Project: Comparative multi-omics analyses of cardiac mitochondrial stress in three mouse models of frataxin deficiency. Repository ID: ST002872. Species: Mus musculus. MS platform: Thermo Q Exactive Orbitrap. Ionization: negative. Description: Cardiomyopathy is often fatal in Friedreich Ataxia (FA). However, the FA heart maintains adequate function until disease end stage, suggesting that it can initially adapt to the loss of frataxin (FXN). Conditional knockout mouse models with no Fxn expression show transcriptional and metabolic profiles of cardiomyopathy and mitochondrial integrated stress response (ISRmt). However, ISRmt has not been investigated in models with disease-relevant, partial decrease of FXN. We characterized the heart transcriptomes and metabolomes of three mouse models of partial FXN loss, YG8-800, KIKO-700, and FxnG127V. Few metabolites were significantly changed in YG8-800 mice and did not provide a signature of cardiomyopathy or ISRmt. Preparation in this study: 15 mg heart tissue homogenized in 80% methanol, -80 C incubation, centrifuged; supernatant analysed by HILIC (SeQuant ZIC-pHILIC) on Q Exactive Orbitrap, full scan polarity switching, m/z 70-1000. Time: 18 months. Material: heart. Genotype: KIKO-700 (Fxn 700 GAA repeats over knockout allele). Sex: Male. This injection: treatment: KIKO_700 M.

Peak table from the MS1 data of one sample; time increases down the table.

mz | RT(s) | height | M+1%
238.870 | 947 | 2.8e4 | -
347.060 | 947 | 2.5e4 | -
137.986 | 947 | 1.9e4 | -
227.101 | 948 | 8.2e4 | -
237.124 | 948 | 3.6e4 | -
237.871 | 948 | 2.7e4 | -
289.010 | 948 | 1.9e4 | -
156.925 | 948 | 1.6e4 | -
287.110 | 948 | 1.4e4 | -
156.895 | 948 | 1.2e4 | -
265.057 | 950 | 5.2e4 | -
208.934 | 950 | 2.8e4 | -
234.872 | 950 | 2.8e4 | -
230.076 | 950 | 1.7e4 | -
136.015 | 950 | 1.3e4 | -
89.047 | 950 | 1.3e4 | -
243.062 | 950 | 1.3e4 | -
135.031 | 951 | 5.0e4 | -
203.057 | 951 | 3.4e4 | -
579.026 | 951 | 3.2e4 | -
146.095 | 951 | 1.2e4 | -
162.893 | 952 | 2.1e4 | -
236.870 | 952 | 1.6e4 | -
309.104 | 952 | 1.4e4 | -
303.087 | 952 | 1.3e4 | -
385.015 | 954 | 1.6e4 | -
170.997 | 955 | 1.5e4 | -
175.040 | 955 | 1.2e4 | -
231.006 | 955 | 1.2e4 | -
114.936 | 956 | 4.6e4 | -
210.931 | 956 | 1.7e4 | -
205.025 | 956 | 1.3e4 | -
235.953 | 958 | 3.4e4 | -
168.005 | 958 | 2.0e4 | -
150.001 | 959 | 2.8e4 | -
106.041 | 959 | 1.3e4 | -
186.041 | 959 | 1.2e4 | -
144.038 | 960 | 1.8e4 | -
154.034 | 960 | 1.2e4 | -
159.894 | 962 | 1.5e4 | -
170.082 | 962 | 1.4e4 | -
122.061 | 962 | 1.2e4 | -
114.030 | 966 | 1.6e4 | -
192.103 | 967 | 1.3e4 | -
193.062 | 969 | 1.3e4 | -
135.031 | 971 | 5.5e4 | -
135.020 | 971 | 2.4e4 | -
138.039 | 971 | 1.4e4 | -
89.045 | 971 | 1.3e4 | -
193.050 | 971 | 1.2e4 | -
172.958 | 973 | 4.6e4 | -
149.036 | 973 | 1.8e4 | -
391.040 | 973 | 1.5e4 | -
154.026 | 974 | 3.8e4 | -
118.030 | 974 | 1.6e4 | -
369.198 | 975 | 1.5e4 | -
385.532 | 975 | 1.3e4 | -
128.071 | 975 | 1.2e4 | -
131.082 | 977 | 8.8e4 | -
209.081 | 977 | 2.0e4 | -
271.081 | 978 | 4.7e4 | -
231.063 | 978 | 3.3e4 | -
337.110 | 978 | 3.3e4 | -
375.066 | 978 | 2.1e4 | -
293.063 | 979 | 5.2e4 | -
135.031 | 979 | 4.9e4 | -
128.030 | 979 | 1.9e4 | -
219.007 | 979 | 1.4e4 | -
331.093 | 979 | 1.3e4 | -
166.051 | 981 | 5.0e4 | -
135.056 | 981 | 1.3e4 | -
419.113 | 981 | 1.2e4 | -
174.102 | 983 | 1.9e4 | -
128.040 | 985 | 1.7e4 | -
117.023 | 985 | 1.2e4 | -
203.046 | 985 | 1.2e4 | -
116.043 | 987 | 1.9e4 | -
141.011 | 987 | 1.2e4 | -
314.905 | 987 | 1.2e4 | -
535.084 | 990 | 1.2e4 | -
157.025 | 992 | 1.5e4 | -
163.051 | 993 | 1.9e4 | -
196.895 | 994 | 2.0e4 | -
173.118 | 994 | 1.2e4 | -
161.913 | 996 | 1.4e4 | -
150.001 | 997 | 2.6e4 | -
273.883 | 997 | 2.4e4 | -
100.012 | 997 | 1.5e4 | -
272.883 | 998 | 1.1e5 | -
112.040 | 998 | 1.0e5 | -
174.992 | 998 | 5.5e4 | -
391.021 | 998 | 4.5e4 | -
137.892 | 998 | 3.3e4 | -
119.025 | 998 | 1.8e4 | -
192.958 | 998 | 1.5e4 | -
152.072 | 998 | 1.5e4 | -
197.045 | 998 | 1.5e4 | -
106.041 | 998 | 1.4e4 | -
117.023 | 998 | 1.2e4 | -
135.895 | 1000 | 9.7e4 | -
192.911 | 1000 | 5.5e4 | -
135.031 | 1000 | 5.0e4 | -
391.533 | 1000 | 3.1e4 | -
196.984 | 1000 | 2.0e4 | -
175.051 | 1000 | 1.8e4 | -
158.127 | 1000 | 1.3e4 | -
154.023 | 1000 | 1.2e4 | -
129.970 | 1000 | 1.2e4 | -
406.902 | 1001 | 2.2e4 | -
312.903 | 1001 | 1.6e4 | -
216.854 | 1002 | 2.1e4 | -
358.943 | 1002 | 1.7e4 | -
196.903 | 1004 | 4.2e4 | -
89.046 | 1004 | 1.3e4 | -
185.057 | 1004 | 1.2e4 | -
171.030 | 1005 | 1.7e4 | -
121.004 | 1005 | 1.3e4 | -
408.891 | 1005 | 1.2e4 | -
135.031 | 1006 | 4.6e4 | -
156.998 | 1006 | 1.4e4 | -
203.023 | 1008 | 3.5e4 | -
197.057 | 1008 | 1.3e4 | -
434.928 | 1008 | 1.3e4 | -
137.003 | 1009 | 7.8e4 | -
256.991 | 1009 | 4.9e4 | -
250.948 | 1009 | 2.6e4 | -
171.041 | 1009 | 1.5e4 | -
328.925 | 1011 | 4.4e4 | -
394.906 | 1011 | 2.1e4 | -
334.969 | 1011 | 1.6e4 | -
125.047 | 1011 | 1.3e4 | -
208.054 | 1011 | 1.3e4 | -
292.958 | 1012 | 3.7e4 | -
132.057 | 1012 | 1.5e4 | -
191.046 | 1012 | 1.5e4 | -
179.045 | 1015 | 4.7e4 | -
135.031 | 1015 | 4.6e4 | -
150.001 | 1015 | 2.5e4 | -
128.040 | 1015 | 1.8e4 | -
154.051 | 1016 | 4.9e4 | -
168.041 | 1016 | 1.4e4 | -
181.014 | 1016 | 1.2e4 | -
128.038 | 1017 | 7.6e4 | -
134.897 | 1017 | 2.5e4 | -
112.987 | 1017 | 2.1e4 | -
119.031 | 1017 | 1.7e4 | -
177.055 | 1019 | 1.4e4 | -
177.032 | 1020 | 3.0e4 | -
202.026 | 1020 | 2.8e4 | -
114.030 | 1020 | 1.7e4 | -
158.950 | 1020 | 1.5e4 | -
184.938 | 1020 | 1.3e4 | -
117.056 | 1021 | 6.6e4 | -
108.045 | 1021 | 6.2e4 | -
195.041 | 1021 | 1.6e4 | -
173.118 | 1021 | 1.5e4 | -
118.933 | 1021 | 1.3e4 | -
299.007 | 1023 | 5.6e4 | -
135.031 | 1023 | 5.0e4 | -
120.035 | 1023 | 2.9e4 | -
143.054 | 1023 | 1.5e4 | -
169.025 | 1024 | 1.6e4 | -
196.910 | 1024 | 1.5e4 | -
164.998 | 1024 | 1.4e4 | -
231.006 | 1024 | 1.4e4 | -
203.046 | 1024 | 1.2e4 | -
118.927 | 1027 | 4.1e4 | -
132.900 | 1028 | 4.4e4 | -
110.044 | 1028 | 1.4e4 | -
144.981 | 1028 | 1.4e4 | -
83.014 | 1028 | 1.2e4 | -
177.034 | 1030 | 2.0e4 | -
92.034 | 1030 | 1.7e4 | -
114.934 | 1031 | 6.6e4 | -
132.038 | 1031 | 2.0e4 | -
193.062 | 1031 | 1.3e4 | -
263.035 | 1032 | 6.6e4 | -
150.001 | 1032 | 2.4e4 | -
219.007 | 1032 | 1.7e4 | -
342.978 | 1032 | 1.4e4 | -
159.041 | 1032 | 1.3e4 | -
196.025 | 1034 | 1.3e4 | -
198.931 | 1034 | 1.3e4 | -
282.958 | 1035 | 7.1e4 | -
283.028 | 1035 | 4.7e4 | -
218.006 | 1035 | 2.5e4 | -
213.026 | 1035 | 1.6e4 | -
127.076 | 1035 | 1.4e4 | -
452.939 | 1035 | 1.2e4 | -
128.072 | 1035 | 1.2e4 | -
134.025 | 1036 | 3.8e4 | -
214.981 | 1036 | 3.2e4 | -
381.009 | 1036 | 2.8e4 | -
128.018 | 1036 | 2.0e4 | -
125.047 | 1036 | 1.3e4 | -
447.034 | 1036 | 1.3e4 | -
129.030 | 1038 | 4.1e4 | -
207.009 | 1038 | 1.9e4 | -
137.044 | 1038 | 1.5e4 | -
338.996 | 1038 | 1.4e4 | -
